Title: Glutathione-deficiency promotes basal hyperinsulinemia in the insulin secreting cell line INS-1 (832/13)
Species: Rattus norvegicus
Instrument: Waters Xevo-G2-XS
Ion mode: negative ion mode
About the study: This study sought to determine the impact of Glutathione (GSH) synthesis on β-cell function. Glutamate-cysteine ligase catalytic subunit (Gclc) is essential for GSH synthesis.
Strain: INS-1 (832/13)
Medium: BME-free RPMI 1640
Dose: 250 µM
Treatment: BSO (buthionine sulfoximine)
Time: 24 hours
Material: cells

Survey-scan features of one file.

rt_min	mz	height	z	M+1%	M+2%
7.16	622.292	5.8e3	-	-	-
7.16	97.145	5.4e3	-	-	-
7.16	427.316	4.9e3	-	-	-
7.16	576.759	4.8e3	-	-	-
7.16	177.176	5.1e4	-	-	-
7.16	444.950	1.6e4	1	12	-
7.16	358.825	1.4e4	1	11	-
7.16	600.559	1.0e4	-	-	-
7.16	300.858	9.0e3	-	-	-
7.16	320.907	6.7e3	1	12	-
7.16	299.651	6.5e3	2	30	-
7.16	377.831	5.7e3	-	-	-
7.16	918.187	5.2e3	-	-	-
7.16	400.871	5.0e3	-	-	-
7.17	376.834	3.0e4	-	-	-
7.17	218.893	1.5e4	1	6	-
7.17	317.869	1.3e4	-	-	-
7.17	237.901	1.2e4	-	-	-
7.17	1046.210	9.7e3	1	40	18
7.17	299.858	9.3e3	-	-	-
7.17	698.288	6.5e3	-	-	-
7.17	232.925	6.2e3	-	-	-
7.17	80.962	5.2e3	-	-	-
7.17	522.598	5.0e3	1	19	-
7.17	180.973	4.8e3	-	-	-
7.17	281.848	4.7e3	-	-	-
7.17	259.024	1.9e4	1	8	-
7.17	241.013	4.9e3	-	-	-
7.18	259.020	2.0e4	1	8	-
7.18	505.987	7.1e3	1	16	-
7.18	396.837	5.8e3	-	-	-
7.18	527.904	6.1e4	1	9	6
7.18	613.392	2.2e4	-	-	-
7.18	300.049	1.5e4	1	10	-
7.18	649.826	1.1e4	1	26	-
7.18	421.061	1.1e4	-	-	-
7.18	429.927	1.1e4	-	-	-
7.18	569.861	1.0e4	-	-	-
7.18	313.940	6.6e3	-	-	-
7.18	411.916	4.8e3	-	-	-
7.18	383.001	4.8e3	-	-	-
7.19	290.088	6.6e4	-	-	-
7.19	509.988	4.5e4	1	14	6
7.19	318.861	3.7e4	-	-	-
7.19	370.050	2.7e4	1	14	-
7.19	331.951	1.8e4	1	11	6
7.19	192.018	1.7e4	-	-	-
7.19	329.986	1.4e4	-	-	-
7.19	404.000	1.2e4	-	-	-
7.19	491.975	1.1e4	1	24	-
7.19	482.960	1.1e4	1	13	-
7.19	447.937	1.0e4	1	11	18
7.19	156.935	9.6e3	-	-	-
7.19	480.976	7.7e3	1	18	-
7.19	340.905	7.2e3	-	-	-
7.19	640.962	6.8e3	-	-	-
7.19	699.356	5.1e3	1	37	-
7.19	210.028	4.5e4	1	5	-
7.19	112.050	1.8e4	1	6	-
7.19	271.984	1.3e4	-	-	-
7.19	367.972	1.3e4	-	-	-
7.19	273.073	9.2e3	-	-	-
7.19	349.962	7.9e3	-	-	-
7.19	480.981	7.1e3	1	20	-
7.20	307.150	5.3e3	-	-	-
7.20	292.087	2.8e4	1	17	-
7.20	291.255	5.9e3	-	-	-
7.21	347.033	5.4e4	1	10	5
7.21	445.053	2.4e4	1	12	4
7.21	540.054	2.1e4	-	-	-
7.22	298.068	8.2e3	1	21	-
7.22	264.110	6.5e3	-	-	-
7.22	170.044	5.1e3	-	-	-
7.23	308.098	4.6e4	1	12	3
7.23	188.055	1.7e4	1	9	-
7.23	415.991	4.8e3	1	18	-
7.23	296.870	3.4e4	-	-	-
7.23	335.158	2.0e4	1	15	-
7.23	215.114	9.0e3	-	-	-
7.23	433.134	8.3e3	1	18	-
7.23	603.074	6.6e3	-	-	-
7.23	410.026	5.4e3	1	17	-
7.24	225.006	1.1e4	-	-	-
7.24	621.084	8.5e3	-	-	-
7.24	380.015	6.3e3	-	-	-
7.24	317.056	2.7e4	1	10	-
7.24	274.055	5.0e3	-	-	-
7.25	282.027	9.8e3	1	11	-
7.25	541.038	9.1e3	-	-	-
7.25	248.970	7.4e3	-	-	-
7.25	331.898	6.4e3	-	-	-
7.25	365.120	1.4e4	1	15	-
7.26	403.198	3.5e4	1	3	-
7.26	565.481	1.8e4	-	-	-
7.26	384.984	1.5e4	1	10	-
7.26	587.029	1.1e4	1	17	-
7.26	403.362	8.8e3	-	-	-
7.26	565.595	6.8e3	1	49	-
7.26	568.054	4.9e3	1	16	-
7.26	565.288	6.4e4	-	-	-
7.26	268.903	6.3e4	-	-	-
7.26	241.013	6.2e3	-	-	-
7.27	325.034	1.7e4	-	-	-
7.28	360.105	9.3e3	1	19	-
7.28	796.056	8.8e3	3	116	-
7.29	1194.592	3.8e4	2	124	-
7.29	452.037	5.6e3	1	21	-
7.30	401.066	3.9e4	1	14	-
7.30	237.990	2.2e4	-	-	-
7.30	219.979	1.3e4	-	-	-
7.30	136.963	1.1e4	-	-	-
7.30	514.038	9.2e3	1	16	-
7.30	279.944	8.1e3	-	-	-
7.30	1159.066	7.0e3	2	121	-
7.30	567.051	3.4e4	-	-	-
7.30	219.976	1.2e4	-	-	-
7.30	285.071	1.2e4	-	-	-
7.30	259.970	8.7e3	-	-	-
7.30	281.031	7.4e3	-	-	-
7.30	375.013	5.9e3	-	-	-
7.30	1159.079	5.8e3	2	147	-
7.30	276.018	5.2e3	1	15	-
7.31	291.392	1.6e4	-	-	-
7.31	273.073	1.1e4	-	-	-
7.31	217.988	7.8e3	-	-	-
7.31	427.146	6.7e3	-	-	-
7.31	329.029	2.0e4	1	13	6
7.31	247.093	1.1e4	-	-	-
7.32	389.051	2.6e4	1	14	8
7.32	457.155	8.0e3	1	20	-
7.33	619.068	1.1e4	1	20	10
7.33	778.152	1.0e4	1	26	-
7.33	422.140	9.3e3	1	21	-
7.33	388.571	7.5e3	-	-	-
7.33	959.462	5.9e3	2	111	-
7.33	274.055	9.2e3	-	-	-
7.33	453.076	5.5e3	-	-	-
7.34	381.114	2.5e4	1	16	-
7.34	333.095	3.6e4	1	15	-
7.34	315.083	2.1e4	1	23	-
7.34	449.069	6.8e3	-	-	-
7.35	346.089	1.5e4	-	-	-
7.35	463.166	6.7e3	-	-	-
7.35	268.903	5.1e3	-	-	-
7.35	325.184	2.6e4	1	18	7
7.35	641.102	6.3e3	1	26	-
7.36	254.911	2.8e4	-	-	-
7.36	314.880	1.7e4	-	-	-
7.36	241.013	1.2e4	-	-	-
7.36	311.168	1.1e4	1	19	-
7.36	374.846	9.5e3	1	14	-
7.36	339.200	6.0e3	-	-	-
7.36	388.059	9.9e3	-	-	-
7.37	271.057	6.1e4	1	11	-
7.37	289.068	2.6e4	-	-	-
7.37	387.045	2.5e4	-	-	-
7.37	248.973	7.6e3	-	-	-
7.37	234.914	2.2e4	-	-	-
7.37	404.130	1.7e4	1	19	-
7.37	502.096	5.6e3	-	-	-
7.37	857.757	4.8e3	3	135	-
7.38	228.051	3.5e4	-	-	-
7.38	246.061	2.2e4	-	-	-
7.38	877.325	2.7e4	1	39	11
7.38	356.989	1.6e4	-	-	-
7.38	536.069	1.4e4	1	17	-
7.38	383.076	1.2e4	-	-	-
7.39	188.055	1.5e4	1	8	-
7.39	519.051	7.5e3	1	18	-
7.39	248.970	7.5e3	-	-	-
7.40	322.994	1.8e4	-	-	-
7.40	712.762	9.8e3	2	72	-
7.40	243.019	4.0e4	-	-	-
7.40	405.078	7.9e3	-	-	-
7.40	272.954	5.2e3	-	-	-
7.41	448.003	3.9e4	1	10	-
7.41	853.054	2.7e4	1	21	7
7.41	545.980	2.1e4	1	12	-
7.41	467.976	1.6e4	1	17	-
7.41	875.037	8.9e3	1	30	-
7.41	442.014	7.8e3	-	-	-
7.41	1023.494	6.8e3	2	112	-
7.41	372.104	1.7e4	1	19	7
7.41	328.045	1.0e4	-	-	-
7.41	485.987	9.5e3	1	18	-
7.41	391.115	5.2e3	-	-	-
7.42	427.401	5.1e4	-	-	-
7.42	390.115	3.9e4	1	16	-
7.42	503.998	3.7e4	1	13	16
7.42	354.061	3.3e4	1	12	5
7.42	262.054	1.6e4	-	-	-
7.42	427.608	1.4e4	-	-	-
7.42	134.046	1.2e4	-	-	-
7.42	172.957	7.1e3	-	-	-
7.42	386.047	6.6e3	-	-	-
7.42	272.958	5.8e3	-	-	-
7.42	187.108	7.6e3	-	-	-
7.42	404.057	7.2e3	-	-	-
7.42	576.195	5.5e3	1	32	-
7.43	629.137	1.5e4	-	-	-
7.43	631.070	7.4e3	1	25	-
7.43	205.033	5.1e3	-	-	-
7.44	408.123	4.7e4	1	14	4
7.44	537.184	1.8e4	1	28	8
7.44	262.058	1.7e4	-	-	-
7.44	146.045	1.5e4	-	-	-
7.44	440.141	1.4e4	-	-	-
7.44	467.090	1.3e4	-	-	-
7.44	128.034	9.2e3	-	-	-
7.44	58.112	6.6e3	-	-	-
7.44	543.203	5.2e3	1	44	25
7.44	424.047	5.0e3	-	-	-
7.44	396.054	1.7e4	1	17	-
7.44	276.072	1.4e4	-	-	-
7.44	975.222	7.5e3	1	31	-
7.44	376.098	7.3e3	-	-	-
7.44	1158.291	5.1e3	-	-	-
7.45	401.068	2.4e4	1	16	13
7.45	307.151	1.7e4	-	-	-
7.45	463.169	1.3e4	1	21	-
7.45	346.056	2.3e4	1	12	-
7.45	292.066	5.2e3	-	-	-
7.45	1159.533	4.8e3	1	25	-
7.46	308.098	6.1e4	1	12	4
7.46	182.058	4.4e4	1	6	-
7.46	628.156	2.5e4	-	-	-
7.46	122.983	2.1e4	-	-	-
7.46	237.090	1.8e4	-	-	-
7.46	174.040	1.5e4	1	8	-
7.46	829.234	1.3e4	1	22	6
7.46	290.087	1.3e4	-	-	-
7.46	1012.303	1.3e4	1	26	-
7.46	1195.368	8.8e3	-	-	-
7.46	186.040	8.8e3	-	-	-
7.46	811.223	8.2e3	1	24	-
7.46	204.049	7.9e3	-	-	-
7.46	168.278	6.8e3	-	-	-
7.46	293.136	5.9e3	-	-	-
7.46	445.091	5.8e3	-	-	-
7.46	994.293	5.3e3	-	-	-
7.46	120.011	4.9e3	-	-	-
7.46	1196.351	4.8e3	1	27	-
7.46	280.036	6.9e4	1	6	2
7.46	96.968	4.2e4	-	-	-
7.46	228.063	3.3e4	-	-	-
7.46	259.020	1.2e4	-	-	-
7.46	646.167	6.8e3	-	-	-
7.46	190.034	5.0e3	-	-	-
7.47	316.084	4.5e4	1	13	6
7.47	315.097	3.1e4	-	-	-
7.47	239.017	2.7e4	1	11	13
7.47	288.091	1.3e4	-	-	-
7.47	133.013	8.1e3	-	-	-
7.47	867.885	6.8e3	2	91	-
7.47	314.102	6.5e3	-	-	-
7.47	274.072	6.4e3	-	-	-
7.47	288.087	1.5e4	-	-	-
7.47	301.072	7.0e3	-	-	-
7.47	659.109	4.7e3	1	24	-
7.48	438.135	6.5e3	-	-	-
7.48	275.090	5.7e4	-	-	-
7.48	184.985	3.4e4	-	-	-
7.49	285.120	8.4e3	-	-	-
7.49	148.964	3.0e4	1	3	-
7.49	166.974	2.7e4	-	-	-
7.49	1005.163	1.2e4	3	184	-
7.49	205.035	8.6e3	1	14	-
7.49	244.954	7.4e3	-	-	-
7.50	226.942	1.2e4	-	-	-
7.50	276.076	8.9e3	-	-	-
7.50	244.951	7.9e3	-	-	-
7.50	809.728	5.6e3	3	124	-
7.50	156.935	6.5e3	-	-	-
7.50	304.113	6.4e3	-	-	-
7.51	210.992	9.2e3	-	-	-
7.51	232.950	4.8e3	-	-	-
7.52	154.974	2.4e4	-	-	-
7.52	338.133	6.6e3	-	-	-
7.52	145.098	6.2e3	-	-	-
7.52	214.940	6.6e3	-	-	-
7.52	338.138	5.9e3	-	-	-
7.53	1179.580	4.4e4	2	132	-
7.53	132.029	2.0e4	-	-	-
7.53	786.048	1.6e4	3	119	-
7.53	477.189	1.5e4	1	22	-
7.53	203.103	9.6e3	-	-	-
7.53	431.141	5.9e3	-	-	-
7.53	429.126	1.4e4	1	21	-
7.53	362.120	6.5e3	1	23	-
7.53	482.100	4.9e3	-	-	-
7.54	380.676	3.9e4	2	37	-
7.54	606.074	1.9e4	-	-	-
7.54	850.075	7.3e3	3	146	-
7.54	438.020	5.2e3	-	-	-
7.55	421.146	2.0e4	1	19	-
7.55	320.658	1.1e4	2	36	-
7.55	407.128	1.0e4	1	28	-
7.55	601.295	1.0e4	1	26	9
7.55	642.322	1.0e4	1	29	9
7.55	263.076	7.2e3	-	-	-
7.55	236.904	5.7e3	-	-	-
7.55	540.052	5.5e3	1	19	-
7.55	784.348	5.0e3	1	39	-
7.55	199.072	4.8e3	-	-	-
7.55	243.061	2.6e4	-	-	-
7.55	405.117	1.2e4	1	23	-
7.55	303.072	5.3e3	-	-	-
7.56	318.093	6.0e3	-	-	-
7.56	751.332	9.8e3	2	77	-
7.56	424.139	5.3e3	-	-	-
7.58	129.018	1.5e4	-	-	-
7.59	286.068	2.5e4	-	-	-
7.59	304.078	2.5e4	1	11	-
7.59	147.029	5.2e3	-	-	-
7.59	247.055	4.7e3	-	-	-
7.60	191.270	4.4e4	-	-	-
7.60	406.992	3.5e4	1	19	-
7.60	229.044	8.5e3	-	-	-
7.60	289.113	1.0e4	-	-	-
7.60	130.997	6.1e3	-	-	-
7.60	87.007	5.9e3	-	-	-
7.60	507.123	5.6e3	-	-	-
7.61	337.040	9.3e3	-	-	-
7.61	296.983	1.3e4	1	8	-
7.61	248.973	8.0e3	-	-	-
7.61	295.992	5.6e3	-	-	-
7.62	294.993	2.7e4	-	-	-
7.63	665.294	1.1e4	2	59	-
7.64	196.975	5.4e4	1	5	-
7.64	152.985	9.7e3	-	-	-
7.64	441.032	1.7e4	1	16	5
7.64	424.977	1.0e4	-	-	-
7.64	308.978	7.0e3	-	-	-
7.64	404.309	5.6e3	-	-	-
7.64	236.901	4.8e3	-	-	-
7.65	384.985	3.4e4	1	7	-
7.65	403.362	3.3e4	-	-	-
7.65	480.972	9.5e3	-	-	-
7.65	511.072	5.3e3	2	38	-
7.65	518.983	1.3e4	1	13	-
7.65	218.945	1.2e4	-	-	-
7.65	323.028	5.2e3	-	-	-
7.66	840.070	4.7e3	3	107	-
7.67	668.326	6.4e3	-	-	-
7.67	620.053	2.5e4	1	17	5
7.67	667.826	2.0e4	1	5	-
7.67	667.574	1.2e4	2	96	-
7.67	707.821	7.7e3	2	73	-
7.69	1008.483	1.6e4	2	116	-
7.69	304.077	7.6e3	-	-	-
7.69	340.023	6.4e3	1	24	-
7.69	237.090	5.4e3	1	16	-
7.70	1059.182	4.8e3	3	181	-
7.70	913.915	1.8e4	2	90	-
7.70	762.365	7.7e3	1	38	14
7.70	375.115	4.9e3	-	-	-
7.71	417.014	6.1e3	-	-	-
7.71	640.141	6.2e4	1	18	9
7.71	604.070	2.9e4	1	16	-
7.71	236.904	8.3e3	-	-	-
7.71	491.092	5.5e3	1	23	24
7.72	234.914	1.4e4	-	-	-
7.72	767.149	4.8e3	1	30	-
7.72	372.969	4.8e3	-	-	-
7.72	625.222	1.7e4	1	24	6
7.72	563.121	1.7e4	1	22	-
7.72	527.117	9.0e3	1	22	-
7.72	1023.989	6.0e3	2	118	-
7.73	489.994	2.5e4	-	-	-
7.73	714.671	2.0e4	3	119	-
7.73	401.015	1.8e4	-	-	-
7.73	611.205	1.1e4	-	-	-
7.73	571.107	6.2e3	-	-	-
7.73	508.176	4.9e3	-	-	-
7.73	738.246	1.2e4	1	38	-
7.74	294.082	2.4e4	-	-	-
7.74	494.162	7.9e3	1	22	-
7.75	427.076	3.4e4	1	13	-
7.75	425.287	1.3e4	-	-	-
7.75	699.239	8.8e3	1	34	-
7.75	480.086	8.7e3	-	-	-
7.75	304.061	7.7e3	-	-	-
7.75	387.046	1.6e4	1	20	-
7.75	447.061	6.8e3	-	-	-
7.75	260.023	6.3e3	-	-	-
7.75	512.571	5.2e3	2	45	-
7.76	1123.039	4.7e4	2	117	-
7.76	606.075	3.8e4	1	16	5
7.76	748.355	1.7e4	3	129	-
7.76	415.989	1.2e4	-	-	-
7.76	383.929	2.0e4	-	-	-
7.76	382.946	1.9e4	-	-	-
7.76	481.204	1.8e4	-	-	-
7.76	328.923	1.6e4	-	-	-
7.76	292.947	1.2e4	-	-	-
7.76	306.998	9.5e3	-	-	-
7.76	418.007	4.7e3	-	-	-
7.77	454.978	1.3e4	-	-	-
7.77	341.919	1.2e4	-	-	-
7.77	559.908	1.0e4	-	-	-
